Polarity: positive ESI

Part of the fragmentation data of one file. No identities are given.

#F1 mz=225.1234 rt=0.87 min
225.123 ... 1000

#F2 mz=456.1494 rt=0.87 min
456.149 ... 1000; 247.056 ... 195

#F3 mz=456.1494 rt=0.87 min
162.055 ... 1000; 456.149 ... 99; 92.028 ... 36

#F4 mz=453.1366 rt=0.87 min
453.137 ... 1000

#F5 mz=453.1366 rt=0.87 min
453.137 ... 1000; 92.028 ... 223

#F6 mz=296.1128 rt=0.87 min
296.113 ... 1000; 274.061 ... 349

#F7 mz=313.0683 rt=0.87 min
313.068 ... 1000; 296.113 ... 317; 299.112 ... 116; 296.056 ... 70; 304.042 ... 63; 297.116 ... 45; 300.116 ... 17

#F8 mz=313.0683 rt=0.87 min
79.022 ... 1000; 137.060 ... 686; 92.028 ... 441; 238.051 ... 408

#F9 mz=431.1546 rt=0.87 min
137.060 ... 1000

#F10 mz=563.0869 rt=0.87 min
313.068 ... 1000; 448.181 ... 677; 453.137 ... 337; 296.113 ... 317; 492.171 ... 255; 335.063 ... 255; 563.087 ... 219; 314.068 ... 160; 431.155 ... 157; 321.054 ... 143; 497.125 ... 120; 299.112 ... 116; 449.185 ... 105; 296.056 ... 70; 304.042 ... 63; 454.140 ... 63; 493.175 ... 61; 476.212 ... 60; 450.128 ... 56; 322.055 ... 50; 553.132 ... 49; 297.116 ... 45; 489.135 ... 40; 315.065 ... 37; 432.158 ... 32; 561.088 ... 26

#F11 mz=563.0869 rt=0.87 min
485.073 ... 1000; 234.990 ... 911; 216.979 ... 394; 158.974 ... 321; 319.012 ... 300; 395.041 ... 297; 353.032 ... 276

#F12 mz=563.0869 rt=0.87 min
485.073 ... 1000; 234.990 ... 542; 216.979 ... 267
